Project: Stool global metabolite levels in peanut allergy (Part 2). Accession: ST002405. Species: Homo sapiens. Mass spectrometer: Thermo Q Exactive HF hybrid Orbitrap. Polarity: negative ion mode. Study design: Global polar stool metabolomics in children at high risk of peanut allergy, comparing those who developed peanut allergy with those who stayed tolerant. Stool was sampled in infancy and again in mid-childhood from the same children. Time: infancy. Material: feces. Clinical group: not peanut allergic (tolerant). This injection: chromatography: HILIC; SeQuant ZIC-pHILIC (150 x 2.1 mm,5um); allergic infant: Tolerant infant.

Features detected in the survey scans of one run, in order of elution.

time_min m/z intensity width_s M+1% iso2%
8.21 142.9913 6.7e4 10 - -
8.21 297.0840 6.1e4 13 - -
8.21 137.0634 5.2e4 14 - -
8.21 244.0282 5.1e4 14 - -
8.21 92.0205 5.0e4 10 - -
8.21 145.0612 4.9e4 7 - -
8.21 103.9979 4.7e4 12 - -
8.21 376.1440 4.6e4 11 - -
8.21 334.0779 4.5e4 10 - -
8.21 129.0910 4.0e4 13 - -
8.23 146.0765 1.6e5 11 - -
8.23 146.0129 1.5e5 10 - -
8.23 150.0388 1.5e5 15 - -
8.23 135.0444 1.3e5 8 - -
8.23 374.1358 1.1e5 11 - -
8.23 126.9042 1.0e5 10 - -
8.23 282.5578 9.9e4 25 35 -
8.23 218.0667 6.8e4 19 - -
8.23 284.0887 6.8e4 7 - -
8.23 103.0391 6.6e4 10 - -
8.23 148.0749 6.0e4 10 - -
8.23 119.0572 4.9e4 8 - -
8.23 188.0559 4.7e4 17 - -
8.23 197.0448 4.4e4 24 - -
8.23 121.5464 4.3e4 13 - -
8.26 188.9928 2.4e5 6 5 -
8.26 93.0448 1.8e5 14 - -
8.26 116.0346 1.3e5 10 - -
8.26 600.2227 6.7e4 28 - -
8.26 148.0103 6.6e4 14 - -
8.26 150.0167 5.7e4 6 - -
8.26 164.0640 5.1e4 15 - -
8.26 74.0236 4.5e4 11 - -
8.28 116.0708 2.7e5 17 - -
8.28 216.0985 1.5e5 16 - -
8.28 186.5638 1.3e5 14 - -
8.28 131.0899 1.1e5 7 - -
8.28 129.0181 7.5e4 11 - -
8.28 198.5744 5.1e4 14 - -
8.28 129.0549 4.7e4 26 - -
8.28 211.0718 4.5e4 17 - -
8.31 379.0878 1.5e5 10 - -
8.31 174.0165 9.5e4 14 - -
8.31 99.0442 8.9e4 16 - -
8.31 193.0347 6.6e4 22 - -
8.31 297.0626 5.2e4 6 - -
8.31 94.9626 4.4e4 27 - -
8.34 93.0335 2.0e5 29 - -
8.34 599.7208 1.7e5 32 14 -
8.34 135.0445 9.8e4 9 - -
8.34 169.0171 8.8e4 12 - -
8.34 91.0389 6.3e4 24 - -
8.34 176.0019 6.1e4 6 - -
8.34 102.0552 5.3e4 20 - -
8.34 259.0722 5.0e4 15 - -
8.34 268.0935 4.4e4 20 - -
8.34 74.9926 4.1e4 12 - -
8.34 267.0984 4.1e4 22 - -
8.36 102.0187 2.6e5 12 - -
8.36 199.0971 2.2e5 15 10 -
8.36 330.1668 1.5e5 19 20 -
8.36 119.0254 1.2e5 13 - -
8.36 115.0756 1.2e5 19 - -
8.36 389.1563 1.2e5 19 25 -
8.36 129.0186 1.2e5 14 - -
8.36 131.0342 7.3e4 19 - -
8.36 225.0642 6.8e4 22 - -
8.36 375.0698 5.9e4 10 - -
8.36 345.0937 5.8e4 13 - -
8.36 367.1356 5.5e4 23 - -
8.36 167.0343 4.8e4 12 - -
8.36 347.0788 4.8e4 7 - -
8.36 315.1922 4.6e4 11 - -
8.36 159.1126 4.1e4 16 - -
8.38 239.0592 2.2e5 14 10 -
8.38 228.0986 1.2e5 28 - -
8.38 201.1240 1.0e5 19 - -
8.38 259.1299 1.0e5 20 - -
8.38 99.0438 7.7e4 9 - -
8.38 182.0565 4.2e4 17 - -
8.40 599.2193 2.8e5 35 - -
8.40 214.0829 1.4e5 20 - -
8.40 108.0494 1.2e5 12 - -
8.40 172.0610 1.0e5 19 - -
8.40 155.0096 9.2e4 7 - -
8.40 293.1142 6.2e4 24 - -
8.40 103.0391 5.8e4 9 - -
8.40 410.1303 5.2e4 12 - -
8.40 96.9688 5.1e4 32 - -
8.40 328.1513 4.9e4 21 - -
8.40 249.0615 4.8e4 25 - -
8.40 341.0751 4.4e4 9 - -
8.40 115.0392 4.1e4 23 - -
8.43 113.5393 1.5e5 14 - -
8.43 406.1116 9.2e4 10 - -
8.43 311.0995 8.0e4 10 - -
8.43 109.0398 7.3e4 15 - -
8.43 218.0414 6.9e4 13 - -
8.43 344.1822 6.7e4 19 - -
8.43 147.0657 5.0e4 18 - -
8.43 131.0901 4.5e4 18 - -
8.43 156.0425 4.5e4 9 - -
8.43 294.1194 4.1e4 21 - -
8.43 72.9920 4.0e4 30 - -
8.46 228.0875 3.1e5 13 10 -
8.46 137.5502 2.2e5 14 - -
8.46 250.0944 1.7e5 17 - -
8.46 143.1071 1.6e5 29 - -
8.46 396.1509 9.6e4 20 - -
8.46 313.0849 9.2e4 16 - -
8.46 235.0720 9.1e4 31 - -
8.46 143.0455 8.2e4 12 - -
8.46 98.0238 7.1e4 42 - -
8.46 113.0348 6.2e4 12 - -
8.46 154.0615 4.4e4 17 - -
8.46 317.0621 4.1e4 8 - -
8.48 244.0937 2.6e5 16 13 -
8.48 137.5499 2.0e5 14 - -
8.48 260.0774 8.8e4 16 - -
8.48 143.0458 8.0e4 11 - -
8.48 349.1252 7.8e4 24 24 -
8.48 314.1356 7.3e4 38 - -
8.48 121.0497 7.0e4 12 - -
8.48 95.9791 6.5e4 36 - -
8.48 379.1354 5.0e4 13 - -
8.48 213.0512 4.1e4 12 - -
8.50 140.0488 1.0e5 9 - -
8.50 90.9704 8.3e4 10 - -
8.50 281.1063 7.9e4 13 - -
8.50 412.1395 5.4e4 18 - -
8.50 217.0826 5.3e4 19 - -
8.50 236.0786 4.7e4 17 - -
8.50 117.0549 4.4e4 14 - -
8.53 71.0127 3.2e5 21 - -
8.53 101.0598 2.1e5 156 - -
8.53 111.0192 8.5e4 7 - -
8.53 155.0798 8.0e4 17 - -
8.53 156.5636 4.3e4 15 - -
8.53 113.0349 4.2e4 11 - -
8.53 94.9961 4.2e4 39 - -
8.55 382.0988 2.9e5 12 14 -
8.55 220.0821 2.3e5 20 - -
8.55 171.0658 2.2e5 11 9 -
8.55 99.0078 2.1e5 14 - -
8.55 113.0236 9.7e4 24 - -
8.55 215.0669 8.1e4 19 - -
8.55 410.1779 6.0e4 16 - -
8.55 311.1171 5.4e4 15 - -
8.55 129.0381 5.3e4 8 - -
8.55 140.0347 5.2e4 26 - -
8.55 233.0777 4.8e4 17 - -
8.55 242.0781 4.4e4 19 - -
8.55 307.0795 4.3e4 9 - -
8.55 275.1248 4.2e4 15 - -
8.57 142.0504 1.6e5 20 - -
8.57 215.1397 5.6e4 31 - -
8.57 103.0391 5.4e4 12 - -
8.57 277.1291 4.8e4 16 - -
8.57 129.0914 4.4e4 23 - -
8.57 441.1725 4.2e4 21 - -
8.59 151.0586 8.4e4 9 - -
8.61 111.0192 5.8e4 17 - -
8.61 232.0822 5.1e4 32 - -
8.64 147.0294 1.5e5 15 - -
8.64 245.0777 1.4e5 15 - -
8.64 270.1095 9.2e4 15 - -
8.64 370.1353 8.6e4 13 - -
8.64 260.0886 8.1e4 13 - -
8.64 372.1160 7.7e4 14 19 -
8.64 173.0077 6.2e4 15 - -
8.64 392.0866 6.0e4 11 - -
8.64 190.0716 5.7e4 15 - -
8.64 152.0227 5.6e4 15 - -
8.64 394.1464 5.3e4 17 - -
8.64 413.1235 5.1e4 15 - -
8.64 103.0392 4.6e4 14 - -
8.64 172.0976 4.4e4 14 - -
8.66 247.1186 2.1e5 13 12 -
8.66 219.0772 1.7e5 18 - -
8.66 185.0928 1.5e5 21 - -
8.66 145.0613 7.0e4 13 - -
8.66 424.1836 5.2e4 15 - -
8.66 91.0390 4.7e4 26 - -
8.66 129.0551 4.7e4 21 - -
8.66 258.1458 4.6e4 15 - -
8.66 135.0444 4.3e4 15 - -
8.66 133.0864 4.0e4 17 - -
8.68 261.1341 1.0e5 13 - -
8.68 150.9921 8.4e4 10 - -
8.68 195.0440 7.9e4 18 - -
8.68 214.0214 6.4e4 22 - -
8.68 145.0501 4.4e4 11 - -
8.68 92.0205 4.1e4 72 - -
8.68 140.0348 4.1e4 12 - -
8.71 447.1519 2.7e5 14 22 -
8.71 180.0522 2.4e5 14 - -
8.71 304.1036 1.2e5 15 - -
8.71 188.0672 1.0e5 23 - -
8.71 222.0979 8.7e4 18 - -
8.71 214.0218 5.9e4 14 - -
